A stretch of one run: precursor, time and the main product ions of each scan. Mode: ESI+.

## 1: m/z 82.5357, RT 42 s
mass | 58.997 | 59.999 | 69.028 | 71.029 | 72.028 | 77.008 | 78.033 | 79.006 | 80.034 | 81.034
rel. int. | 68 | 16 | 21 | 261 | 42 | 45 | 50 | 19 | 999 | 136

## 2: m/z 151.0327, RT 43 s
mass | 68.982 | 82.014 | 86.993 | 105.003 | 110.009 | 114.987 | 123.014 | 128.019 | 132.998 | 146.030
rel. int. | 438 | 219 | 999 | 629 | 281 | 267 | 331 | 243 | 190 | 223

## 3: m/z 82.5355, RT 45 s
mass | 58.997 | 60.020 | 62.023 | 69.027 | 71.029 | 72.028 | 77.008 | 78.033 | 80.034 | 81.033
rel. int. | 75 | 13 | 19 | 63 | 305 | 59 | 71 | 49 | 999 | 156

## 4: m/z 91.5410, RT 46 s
mass | 58.997 | 62.023 | 71.029 | 72.028 | 77.008 | 80.034 | 81.033 | 82.014 | 83.038 | 89.040
rel. int. | 40 | 38 | 555 | 17 | 38 | 999 | 52 | 85 | 33 | 79

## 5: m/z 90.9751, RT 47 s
mass | 46.987 | 56.966 | 62.981 | 69.026 | 71.029 | 77.007 | 80.035 | 81.033 | 82.013 | 89.040
rel. int. | 37 | 46 | 41 | 37 | 165 | 49 | 999 | 107 | 111 | 341

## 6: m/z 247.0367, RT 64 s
mass | 80.948 | 82.945 | 90.976 | 114.892 | 120.987 | 190.052 | 205.069 | 206.071 | 219.932 | 229.034
rel. int. | 567 | 156 | 67 | 101 | 60 | 73 | 999 | 131 | 62 | 241

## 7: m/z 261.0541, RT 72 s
mass | 62.982 | 80.948 | 82.945 | 119.019 | 142.937 | 164.921 | 169.006 | 205.068 | 223.066 | 229.031
rel. int. | 56 | 999 | 323 | 45 | 114 | 404 | 46 | 205 | 40 | 138

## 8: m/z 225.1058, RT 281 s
mass | 97.968 | 128.951 | 141.958 | 145.930 | 146.961 | 159.969 | 163.940 | 165.055 | 181.950 | 225.109
rel. int. | 515 | 557 | 537 | 529 | 419 | 536 | 653 | 330 | 999 | 327

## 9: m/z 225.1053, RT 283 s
mass | 97.968 | 105.934 | 128.950 | 131.974 | 141.958 | 145.929 | 146.961 | 153.956 | 163.940 | 181.951
rel. int. | 632 | 395 | 440 | 592 | 445 | 653 | 412 | 443 | 729 | 999

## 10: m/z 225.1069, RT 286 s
mass | 55.933 | 97.968 | 128.951 | 131.975 | 141.959 | 145.930 | 146.962 | 159.969 | 181.951 | 225.109
rel. int. | 329 | 546 | 486 | 343 | 518 | 529 | 467 | 490 | 999 | 470

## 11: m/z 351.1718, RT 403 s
mass | 57.069 | 77.040 | 85.102 | 89.059 | 101.060 | 111.045 | 252.041 | 291.157 | 292.159 | 309.162
rel. int. | 33 | 34 | 40 | 42 | 24 | 26 | 21 | 999 | 170 | 23

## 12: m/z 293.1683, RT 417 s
mass | 59.048 | 93.070 | 119.085 | 157.051 | 161.054 | 165.062 | 169.063 | 197.133 | 222.937 | 236.896
rel. int. | 615 | 999 | 722 | 553 | 535 | 571 | 847 | 509 | 767 | 509

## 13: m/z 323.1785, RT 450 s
mass | 45.032 | 55.054 | 57.069 | 80.947 | 161.130 | 231.899 | 233.900 | 279.905 | 295.105 | 296.105
rel. int. | 593 | 520 | 513 | 613 | 646 | 999 | 586 | 533 | 580 | 646

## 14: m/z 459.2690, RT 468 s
mass | 121.013 | 137.008 | 153.004 | 171.014 | 263.128 | 281.139 | 297.133 | 299.149 | 300.152 | 459.274
rel. int. | 528 | 466 | 217 | 682 | 192 | 322 | 166 | 999 | 290 | 211

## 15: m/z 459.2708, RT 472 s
mass | 121.013 | 137.008 | 153.004 | 155.020 | 171.014 | 263.128 | 281.139 | 299.150 | 300.152 | 459.274
rel. int. | 488 | 369 | 294 | 167 | 804 | 206 | 223 | 999 | 257 | 235

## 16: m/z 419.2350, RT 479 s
mass | 135.117 | 194.942 | 249.146 | 267.157 | 280.991 | 359.219 | 360.221 | 399.246 | 417.261 | 419.240
rel. int. | 33 | 30 | 41 | 41 | 55 | 822 | 219 | 43 | 999 | 401

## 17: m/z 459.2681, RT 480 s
mass | 121.013 | 137.009 | 153.003 | 155.019 | 171.014 | 263.129 | 281.139 | 297.134 | 299.150 | 300.152
rel. int. | 568 | 393 | 264 | 185 | 620 | 165 | 300 | 111 | 999 | 200

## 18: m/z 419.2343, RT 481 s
mass | 267.155 | 280.992 | 319.224 | 347.219 | 348.223 | 359.219 | 360.223 | 361.225 | 417.261 | 419.240
rel. int. | 33 | 27 | 35 | 42 | 29 | 809 | 136 | 25 | 999 | 916

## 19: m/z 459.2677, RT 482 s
mass | 121.013 | 137.008 | 153.003 | 155.019 | 171.014 | 263.128 | 281.138 | 299.149 | 300.152 | 459.275
rel. int. | 477 | 398 | 216 | 151 | 630 | 157 | 311 | 999 | 276 | 214

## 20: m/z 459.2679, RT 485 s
mass | 121.013 | 137.008 | 153.003 | 155.019 | 171.014 | 263.129 | 281.139 | 297.134 | 299.149 | 300.152
rel. int. | 528 | 416 | 241 | 146 | 640 | 153 | 223 | 171 | 999 | 201

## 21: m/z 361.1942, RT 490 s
mass | 105.069 | 109.100 | 113.026 | 119.087 | 121.100 | 177.127 | 277.095 | 295.105 | 359.218 | 361.199
rel. int. | 123 | 118 | 115 | 113 | 136 | 140 | 152 | 145 | 127 | 999

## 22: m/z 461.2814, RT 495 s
mass | 121.013 | 137.009 | 153.004 | 171.013 | 281.139 | 299.149 | 300.151 | 401.266 | 402.269 | 461.287
rel. int. | 276 | 174 | 162 | 467 | 124 | 543 | 141 | 999 | 198 | 822

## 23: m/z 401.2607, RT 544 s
mass | 69.070 | 81.070 | 95.086 | 121.101 | 123.117 | 135.117 | 311.294 | 312.299 | 313.301 | 401.266
rel. int. | 33 | 41 | 21 | 19 | 28 | 18 | 914 | 202 | 27 | 999

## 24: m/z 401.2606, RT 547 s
mass | 69.069 | 81.070 | 93.071 | 107.086 | 119.086 | 123.117 | 311.294 | 312.297 | 313.301 | 401.266
rel. int. | 8 | 25 | 11 | 13 | 9 | 10 | 307 | 69 | 14 | 999

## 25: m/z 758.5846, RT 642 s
mass | 184.073 | 454.352 | 456.369 | 474.377 | 502.355 | 756.581 | 758.595
rel. int. | 21 | 5 | 9 | 9 | 5 | 40 | 999

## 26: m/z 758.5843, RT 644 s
mass | 184.073 | 456.368 | 474.380 | 502.356 | 520.363 | 653.509 | 756.580 | 758.594
rel. int. | 17 | 7 | 7 | 7 | 6 | 8 | 31 | 999

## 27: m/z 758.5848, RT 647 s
mass | 184.074 | 339.288 | 474.379 | 502.354 | 520.364 | 589.519 | 653.517 | 654.514 | 756.581 | 758.595
rel. int. | 27 | 5 | 7 | 15 | 7 | 9 | 8 | 7 | 42 | 999

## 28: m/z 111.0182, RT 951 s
mass | 68.992 | 77.999 | 84.003 | 87.004 | 93.008 | 96.010 | 97.009 | 98.014 | 105.015 | 106.015
rel. int. | 143 | 145 | 137 | 888 | 100 | 999 | 134 | 287 | 158 | 117

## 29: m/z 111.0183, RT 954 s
mass | 72.937 | 77.999 | 84.003 | 87.004 | 90.948 | 93.008 | 96.009 | 105.014 | 106.014 | 108.958
rel. int. | 77 | 235 | 83 | 920 | 80 | 66 | 999 | 135 | 68 | 66

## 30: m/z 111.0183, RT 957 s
mass | 68.993 | 72.937 | 77.998 | 86.007 | 87.004 | 90.949 | 96.009 | 99.013 | 105.015 | 108.959
rel. int. | 51 | 111 | 267 | 50 | 929 | 65 | 999 | 85 | 96 | 74

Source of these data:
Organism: Taonia atomaria
Instrument: LCMS q-Tof
Preparation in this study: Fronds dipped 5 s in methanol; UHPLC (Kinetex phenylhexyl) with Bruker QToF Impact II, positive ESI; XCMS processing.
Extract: methanol, 5 s dip
Material: algal surface extract
Study: Taonia atomaria surface metabolome 2017 monitoring
